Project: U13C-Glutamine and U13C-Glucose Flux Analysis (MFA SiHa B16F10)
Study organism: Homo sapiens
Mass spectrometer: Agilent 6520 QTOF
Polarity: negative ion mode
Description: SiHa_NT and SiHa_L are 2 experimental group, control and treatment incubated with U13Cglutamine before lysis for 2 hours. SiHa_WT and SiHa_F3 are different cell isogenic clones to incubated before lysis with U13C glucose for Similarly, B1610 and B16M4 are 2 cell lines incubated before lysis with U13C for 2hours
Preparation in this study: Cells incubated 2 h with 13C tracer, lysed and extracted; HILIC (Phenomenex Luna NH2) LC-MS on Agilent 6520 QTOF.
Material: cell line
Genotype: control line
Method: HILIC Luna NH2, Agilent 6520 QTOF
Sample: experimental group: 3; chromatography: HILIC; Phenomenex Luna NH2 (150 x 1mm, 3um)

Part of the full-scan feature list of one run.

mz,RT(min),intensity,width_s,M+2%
294.039,14.94,1.1e3,9,-
253.022,14.96,1.8e3,23,-
249.039,14.96,1.5e3,15,-
325.025,14.96,1.3e3,34,-
164.971,14.96,1.1e3,29,-
449.288,14.96,1.0e3,45,-
233.925,14.98,2.7e3,62,-
258.918,14.98,2.2e3,43,-
310.899,14.98,1.8e3,26,-
214.918,14.99,1.1e3,21,-
433.291,15.03,1.6e3,97,-
260.998,15.03,1.0e3,15,-
289.062,15.04,1.3e3,9,-
239.017,15.06,1.8e3,20,-
511.122,15.06,1.2e3,8,-
140.012,15.08,1.9e3,18,-
705.992,15.08,1.5e3,74,-
260.091,15.08,1.2e3,7,-
293.891,15.08,1.2e3,50,-
150.936,15.08,1.2e3,48,-
283.264,15.09,1.2e3,67,-
641.209,15.11,1.5e3,18,-
167.043,15.11,1.1e3,17,-
371.243,15.11,1.1e3,17,-
143.047,15.13,3.2e3,21,-
636.145,15.13,1.7e3,21,-
227.202,15.13,1.2e3,41,-
511.128,15.13,1.1e3,10,-
177.036,15.14,2.5e3,76,-
387.997,15.14,1.8e3,26,-
304.057,15.14,1.5e3,18,-
701.088,15.14,1.4e3,16,-
210.088,15.14,1.0e3,28,-
235.181,15.14,1.0e3,78,-
288.066,15.16,2.0e3,24,-
394.004,15.16,1.5e3,23,-
405.157,15.16,1.5e3,18,-
228.099,15.18,2.0e3,15,-
146.035,15.18,1.1e3,16,-
673.098,15.18,1.0e3,18,-
254.077,15.19,2.1e3,18,-
238.080,15.19,1.0e3,31,-
366.016,15.21,3.2e3,24,-
128.036,15.21,2.4e3,22,-
679.106,15.21,2.3e3,19,-
637.143,15.23,1.1e3,18,-
660.133,15.24,2.2e3,16,22
154.028,15.24,1.9e3,20,-
310.087,15.24,1.5e3,8,-
160.008,15.24,1.2e3,23,-
257.926,15.24,1.0e3,20,-
199.969,15.26,3.0e3,17,-
682.115,15.26,2.0e3,14,-
318.077,15.26,1.3e3,19,-
260.089,15.26,1.3e3,17,-
151.986,15.26,1.2e3,17,-
966.997,15.26,1.1e3,111,-
325.022,15.26,1.0e3,10,-
604.990,15.28,1.7e3,21,-
255.020,15.29,1.1e3,15,-
415.021,15.31,1.3e3,12,-
157.123,15.31,1.2e3,31,-
192.906,15.31,1.0e3,8,-
391.005,15.33,1.4e3,17,-
548.146,15.33,1.3e3,21,-
192.065,15.33,1.2e3,7,-
529.170,15.33,1.1e3,18,-
449.283,15.33,1.0e3,10,-
255.233,15.34,1.6e3,52,-
415.025,15.34,1.5e3,20,-
880.022,15.39,1.2e3,144,-
325.166,15.39,9.9e2,20,-
247.047,15.41,1.6e3,14,-
193.056,15.41,1.4e3,50,-
705.989,15.41,1.4e3,9,-
196.991,15.41,1.3e3,9,-
195.042,15.41,1.2e3,7,-
257.922,15.41,1.0e3,10,-
275.106,15.43,1.5e3,37,-
253.071,15.43,1.0e3,18,-
447.276,15.44,1.2e3,41,-
254.959,15.46,2.9e3,82,-
351.086,15.46,2.6e3,12,-
253.022,15.46,1.6e3,18,-
208.071,15.46,1.2e3,22,-
288.910,15.46,1.1e3,17,-
146.031,15.46,1.0e3,23,-
273.123,15.48,2.4e3,20,-
233.048,15.48,2.2e3,47,-
310.106,15.48,1.4e3,13,-
214.915,15.48,1.3e3,19,-
192.068,15.48,1.2e3,8,-
245.114,15.49,2.7e3,21,-
351.092,15.49,2.6e3,25,-
334.099,15.49,2.4e3,9,-
210.918,15.49,1.7e3,34,-
662.158,15.49,1.2e3,14,-
137.937,15.49,1.1e3,43,-
137.072,15.49,1.0e3,12,-
285.098,15.51,1.9e3,35,-
294.896,15.51,1.8e3,31,-
186.973,15.51,1.3e3,97,-
395.066,15.53,2.0e3,19,-
409.048,15.53,1.1e3,13,-
371.048,15.54,2.6e3,16,-
311.087,15.54,2.2e3,20,-
230.138,15.56,2.9e3,19,-
409.044,15.56,1.3e3,11,-
285.048,15.56,1.2e3,13,-
227.200,15.56,1.1e3,28,-
158.950,15.56,1.1e3,14,-
304.063,15.56,1.0e3,21,-
233.055,15.58,2.1e3,6,-
389.078,15.58,1.7e3,13,-
157.119,15.58,1.4e3,11,-
461.038,15.58,1.3e3,16,-
254.906,15.59,1.9e3,42,-
667.190,15.59,1.8e3,14,-
377.057,15.59,1.3e3,9,-
234.923,15.61,2.4e3,63,-
283.118,15.61,1.0e3,7,-
145.097,15.63,1.4e3,35,-
177.034,15.64,1.9e3,11,-
405.157,15.64,1.5e3,26,-
203.067,15.66,3.1e3,16,-
286.912,15.66,2.4e3,55,-
234.922,15.66,2.3e3,44,-
585.035,15.66,2.1e3,21,-
208.934,15.66,2.0e3,19,-
210.922,15.66,1.8e3,15,-
157.122,15.66,1.3e3,36,-
449.289,15.66,1.1e3,28,-
270.884,15.66,1.0e3,11,-
566.108,15.68,2.0e3,13,-
544.126,15.68,1.7e3,12,-
211.078,15.68,1.2e3,52,-
145.062,15.68,1.1e3,9,-
271.099,15.69,1.6e3,38,-
224.019,15.69,1.0e3,14,-
233.924,15.71,2.0e3,4,-
159.066,15.71,1.3e3,12,-
603.043,15.71,1.2e3,22,-
265.012,15.71,1.1e3,12,-
529.043,15.71,1.1e3,23,-
218.067,15.73,3.0e3,14,-
263.077,15.73,2.0e3,9,-
145.060,15.73,1.6e3,9,-
264.011,15.73,1.1e3,11,-
129.020,15.74,2.7e3,17,-
144.066,15.74,2.1e3,15,-
261.008,15.76,3.0e3,15,-
517.112,15.76,1.6e3,20,-
130.056,15.76,1.5e3,15,-
219.065,15.76,1.5e3,11,-
128.037,15.76,1.2e3,18,-
427.954,15.76,1.1e3,25,-
539.095,15.76,1.1e3,21,-
365.974,15.78,2.7e3,8,-
198.917,15.78,1.9e3,7,-
294.892,15.78,1.1e3,8,-
150.935,15.78,1.0e3,21,-
366.992,15.78,9.9e2,23,-
289.995,15.79,3.1e3,13,-
190.021,15.79,2.1e3,8,-
409.947,15.79,2.0e3,19,-
328.990,15.79,1.8e3,10,-
481.007,15.79,1.5e3,11,-
367.946,15.79,1.5e3,11,-
333.963,15.79,1.2e3,7,-
449.942,15.79,1.1e3,18,-
444.967,15.79,1.0e3,21,-
131.036,15.79,1.0e3,15,-
311.977,15.81,3.2e3,15,-
253.994,15.81,2.7e3,16,-
247.985,15.81,2.5e3,18,-
309.984,15.81,1.9e3,19,-
196.071,15.81,1.9e3,15,-
70.058,15.81,1.7e3,13,-
192.062,15.81,1.6e3,9,-
185.082,15.81,1.6e3,19,-
329.990,15.81,1.3e3,17,-
195.033,15.81,1.3e3,8,-
425.923,15.81,1.0e3,21,-
198.958,15.83,3.1e3,31,-
444.068,15.83,2.0e3,14,-
654.081,15.83,1.8e3,12,-
676.062,15.83,1.5e3,14,-
443.953,15.83,1.3e3,16,-
363.982,15.83,1.3e3,11,-
68.052,15.83,1.2e3,17,-
196.928,15.83,1.1e3,6,-
632.099,15.83,1.1e3,12,-
487.010,15.84,3.2e3,14,-
405.976,15.84,2.9e3,19,-
502.989,15.84,1.6e3,16,-
371.963,15.84,1.5e3,17,-
293.983,15.84,1.5e3,20,-
256.901,15.84,1.0e3,22,-
208.066,15.86,1.4e3,7,-
322.043,15.86,1.2e3,4,-
314.964,15.88,2.5e3,12,-
616.148,15.88,1.9e3,12,-
138.997,15.88,1.9e3,14,-
313.995,15.88,1.1e3,8,-
276.938,15.88,1.0e3,18,-
365.971,15.89,2.2e3,7,-
235.992,15.89,1.8e3,25,-
387.960,15.89,1.3e3,20,-
73.030,15.89,1.3e3,15,-
635.113,15.89,1.1e3,9,-
134.018,15.91,2.6e3,14,-
294.896,15.91,1.3e3,5,-
196.932,15.91,1.2e3,4,-
118.016,15.93,1.4e3,14,-
135.021,15.94,2.6e3,18,-
190.018,15.94,1.3e3,6,-
234.920,15.96,2.0e3,13,-
71.015,15.98,2.3e3,16,-
193.045,15.98,1.4e3,9,-
636.087,15.99,2.0e3,17,-
634.076,16.01,3.2e3,17,-
650.041,16.01,2.8e3,17,-
617.111,16.01,2.1e3,17,-
214.917,16.01,1.2e3,19,-
633.070,16.01,1.1e3,17,-
804.085,16.01,1.0e3,12,-
241.145,16.03,1.7e3,13,-
255.233,16.03,1.5e3,42,-
305.542,16.03,1.4e3,22,-
666.011,16.03,1.1e3,22,-
275.106,16.03,1.1e3,19,-
631.008,16.06,2.3e3,15,-
305.048,16.06,1.7e3,17,-
447.271,16.06,1.1e3,32,-
405.153,16.06,1.1e3,49,-
145.017,16.06,1.1e3,15,-
568.058,16.08,2.6e3,20,-
644.031,16.08,2.2e3,19,-
563.069,16.08,2.0e3,18,-
569.070,16.08,1.4e3,17,-
459.041,16.08,1.2e3,17,-
247.046,16.08,1.2e3,15,-
195.033,16.08,1.0e3,8,-
611.089,16.09,3.1e3,24,-
528.061,16.09,2.7e3,19,-
171.064,16.09,2.0e3,8,-
485.018,16.09,1.8e3,17,-
137.937,16.09,1.2e3,25,-
145.014,16.09,1.1e3,11,-
127.077,16.09,1.1e3,14,-
494.046,16.09,1.1e3,19,-
603.002,16.09,9.9e2,20,-
210.919,16.11,2.1e3,22,-
171.066,16.11,2.0e3,17,-
592.046,16.11,2.0e3,15,-
177.037,16.11,1.7e3,22,-
218.977,16.11,1.0e3,8,-
254.966,16.13,2.5e3,11,-
598.066,16.13,2.3e3,17,-
448.064,16.13,2.0e3,22,-
146.041,16.13,1.7e3,10,-
348.087,16.13,1.7e3,12,-
323.032,16.13,1.3e3,13,-
428.079,16.13,1.2e3,9,-
328.968,16.13,1.2e3,12,-
313.975,16.13,1.1e3,8,-
303.037,16.13,1.1e3,24,-
282.031,16.13,1.1e3,20,-
616.128,16.13,1.1e3,12,-
469.044,16.14,2.8e3,20,-
234.030,16.14,2.6e3,12,-
407.948,16.14,2.3e3,10,-
535.037,16.14,1.6e3,18,-
575.080,16.14,1.5e3,21,-
389.960,16.14,1.5e3,9,-
449.061,16.14,1.3e3,17,-
255.964,16.14,1.3e3,18,-
481.100,16.14,1.3e3,11,-
293.960,16.16,2.3e3,17,-
265.147,16.16,2.0e3,17,-
349.045,16.16,1.9e3,9,-
353.052,16.16,1.7e3,18,-
382.097,16.16,1.5e3,10,-
195.998,16.16,1.4e3,18,-
347.984,16.16,1.2e3,6,-
220.888,16.16,1.0e3,9,-
137.025,16.18,2.8e3,16,-
463.036,16.18,2.6e3,23,-
304.061,16.18,2.5e3,19,-
664.113,16.18,2.0e3,17,-
529.050,16.18,1.5e3,26,-
301.120,16.18,1.4e3,9,-
192.068,16.18,1.3e3,20,-
312.005,16.18,1.2e3,8,-
713.001,16.18,1.1e3,13,-
545.028,16.19,2.5e3,15,-
569.064,16.19,1.7e3,7,-
214.924,16.19,1.5e3,8,-
212.962,16.19,1.4e3,6,-
474.839,16.19,1.1e3,24,-
285.094,16.21,1.4e3,20,-
691.017,16.21,1.2e3,12,-
312.993,16.21,1.2e3,6,-
246.991,16.21,1.1e3,13,-
312.899,16.21,1.0e3,16,-
196.912,16.23,1.3e3,11,-
285.099,16.24,1.5e3,18,-
431.058,16.26,1.7e3,10,-
356.883,16.26,1.0e3,8,-
356.990,16.26,1.0e3,22,-
259.021,16.28,2.0e3,30,-
271.982,16.28,1.7e3,12,-
212.964,16.28,1.1e3,9,-
208.072,16.28,9.9e2,18,-
233.925,16.29,2.3e3,30,-
238.896,16.29,1.5e3,18,-
196.919,16.29,1.3e3,7,-
319.044,16.29,1.2e3,22,-
275.893,16.29,1.1e3,21,-
374.861,16.31,2.3e3,18,-
291.020,16.31,1.7e3,17,-
271.095,16.31,1.2e3,11,-
175.940,16.31,1.2e3,8,-
296.058,16.31,1.1e3,12,-
380.904,16.31,1.1e3,19,-
260.877,16.33,2.7e3,13,-
408.869,16.33,1.0e3,14,-
134.917,16.34,2.9e3,22,-
335.891,16.34,2.5e3,11,-
426.881,16.34,1.4e3,14,-
394.828,16.34,1.2e3,15,-
390.830,16.36,1.8e3,19,-
253.016,16.36,1.7e3,10,-
192.960,16.36,1.5e3,8,-
397.865,16.36,1.1e3,32,-
314.891,16.38,3.1e3,19,-
198.955,16.38,2.8e3,13,-
308.880,16.38,1.8e3,19,-
285.041,16.38,1.3e3,7,-
444.021,16.38,1.3e3,9,-
198.958,16.39,2.8e3,22,-
287.953,16.39,2.6e3,11,-
365.930,16.39,1.4e3,10,-
406.024,16.39,1.1e3,6,-
401.068,16.39,1.1e3,8,-
444.015,16.39,1.0e3,14,-
188.949,16.41,1.9e3,13,-
983.000,16.41,1.4e3,60,-
956.973,16.41,1.1e3,60,-
145.015,16.41,1.1e3,17,-
386.033,16.43,3.2e3,8,-
401.005,16.43,3.2e3,10,-
275.094,16.43,2.9e3,15,-
122.026,16.43,2.2e3,11,-
266.938,16.43,1.6e3,12,-
474.843,16.43,1.5e3,20,-
420.997,16.43,1.4e3,9,-
166.017,16.43,1.4e3,9,-
150.942,16.43,1.0e3,8,-
316.884,16.43,1.0e3,9,-
436.970,16.44,2.2e3,12,-
478.985,16.44,2.0e3,10,-
271.100,16.44,1.3e3,8,-
482.101,16.46,3.0e3,17,-
424.036,16.46,2.4e3,13,-
502.009,16.46,1.6e3,9,-
257.925,16.46,1.2e3,50,-
340.930,16.46,1.2e3,5,-
272.089,16.48,2.3e3,25,-
424.031,16.48,2.1e3,15,-
88.989,16.48,1.4e3,9,-
412.827,16.48,1.1e3,35,-
324.037,16.49,1.4e3,8,-
345.014,16.49,1.3e3,15,-
195.031,16.49,1.3e3,21,-
247.049,16.49,1.2e3,9,-
193.055,16.49,1.0e3,25,-
165.020,16.51,3.2e3,16,-
252.886,16.51,1.4e3,6,-
311.902,16.51,1.2e3,63,-
449.289,16.51,1.1e3,69,-
345.009,16.53,2.0e3,11,-
364.891,16.53,1.4e3,8,-
208.071,16.53,1.3e3,97,-
285.046,16.54,1.3e3,26,-
368.037,16.58,1.9e3,18,-
112.938,16.58,1.8e3,20,-
271.097,16.58,1.4e3,12,-
196.913,16.58,1.3e3,7,-
416.268,16.61,1.5e3,44,-
806.989,16.61,1.3e3,47,-
967.005,16.61,1.0e3,6,-
587.306,16.61,1.0e3,21,-
253.020,16.63,1.8e3,38,-
177.034,16.63,1.7e3,20,-
352.861,16.64,1.9e3,14,-
196.993,16.64,1.6e3,21,-
325.025,16.64,1.4e3,17,-
214.914,16.66,2.1e3,15,-
237.871,16.66,1.9e3,14,-
